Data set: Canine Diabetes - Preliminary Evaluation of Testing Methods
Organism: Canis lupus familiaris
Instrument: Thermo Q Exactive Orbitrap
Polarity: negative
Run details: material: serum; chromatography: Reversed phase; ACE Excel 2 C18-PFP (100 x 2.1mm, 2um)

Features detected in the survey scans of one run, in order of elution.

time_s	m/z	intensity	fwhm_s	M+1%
453	175.9594	1.4e5	78	-
454	242.0425	9.0e4	3	-
454	157.0506	3.5e5	2	7
454	172.0405	2.9e5	3	-
454	172.0980	1.7e5	2	7
454	297.9129	1.4e5	2	22
454	241.0353	1.1e5	3	-
454	173.0487	1.1e5	3	-
454	170.8709	9.2e4	4	-
454	169.0507	8.5e4	2	-
454	164.9272	5.3e5	79	-
454	180.9732	4.3e5	80	4
454	92.0250	1.3e5	6	-
454	130.0661	8.7e4	3	-
454	178.9489	9.0e4	71	-
455	144.0455	2.0e5	2	-
455	290.0642	1.0e5	2	-
455	92.0250	1.3e5	5	-
456	131.0714	4.2e5	2	7
456	295.0912	1.2e5	1	-
456	401.0276	8.9e4	1	-
456	188.0929	6.4e5	2	7
456	246.9916	3.0e5	4	-
456	245.1028	2.1e5	2	-
456	251.0671	9.9e4	2	-
456	336.0591	7.2e4	3	22
456	311.0742	4.7e5	2	-
456	248.0961	4.2e5	2	13
456	175.0250	1.2e5	3	-
457	109.0406	2.2e5	90	-
457	145.0507	2.1e5	3	-
457	122.0361	1.9e5	81	-
457	108.0202	1.2e5	94	-
457	110.0359	9.1e4	100	-
457	74.0233	8.3e4	1	-
457	274.0888	5.8e5	2	22
457	106.0409	3.5e5	91	-
457	152.0465	2.1e5	72	-
457	296.0227	1.7e5	2	-
457	136.0516	1.5e5	89	-
457	116.0353	1.4e5	113	-
457	349.1330	1.2e5	2	28
457	293.1142	1.1e5	1	-
457	140.0465	1.0e5	75	-
457	313.0557	9.8e4	2	-
457	652.2286	8.9e4	2	52
457	97.0404	8.8e4	9	-
457	113.0243	8.5e4	9	-
457	164.0464	8.2e4	6	-
457	210.9720	8.1e4	3	-
457	124.0516	8.1e4	92	-
457	159.0930	7.9e4	2	-
457	413.2098	7.4e4	2	-
457	262.0451	7.3e4	3	-
457	473.0319	7.3e4	3	-
457	116.0503	5.3e5	2	-
457	220.9394	4.6e5	4	-
457	132.9951	2.9e5	2	-
457	251.0181	2.7e5	2	25
457	241.0563	2.7e5	2	12
457	243.9915	2.3e5	2	-
457	492.1279	2.2e5	2	-
457	188.9866	1.8e5	3	-
457	219.0777	1.7e5	2	-
457	252.1065	1.3e5	2	-
457	247.0715	1.1e5	2	-
457	118.9986	1.1e5	3	-
457	142.0661	1.1e5	2	-
457	82.9714	9.6e4	13	-
457	94.9804	9.1e4	3	-
457	242.0782	7.9e4	2	-
457	656.2299	7.8e4	2	19
457	215.0921	7.6e4	3	-
457	202.7820	7.4e4	2	-
457	133.0142	4.6e5	2	3
457	649.2092	3.5e5	2	41
457	201.0671	2.5e5	2	-
457	74.0239	1.4e5	2	-
457	494.1434	1.4e5	2	-
457	179.0562	1.4e5	113	-
457	278.1057	1.2e5	2	-
457	875.2828	9.8e4	2	52
457	323.0416	8.4e4	3	-
457	260.1031	1.4e5	2	-
457	117.0193	1.0e5	3	-
457	290.9253	8.0e4	4	-
457	293.1512	7.8e4	1	-
458	497.1415	3.7e5	3	30
458	180.9999	2.3e5	2	-
458	655.2253	2.2e5	2	-
458	301.0594	1.1e5	3	-
458	279.0988	1.0e5	2	-
458	717.1969	8.8e4	3	45
458	445.1282	7.4e4	2	-
458	665.1819	1.8e5	2	39
458	187.0612	1.5e5	3	-
458	225.0628	1.3e5	3	-
458	507.0974	1.1e5	3	38
458	126.9051	7.3e4	3	-
458	96.0087	9.6e4	26	-
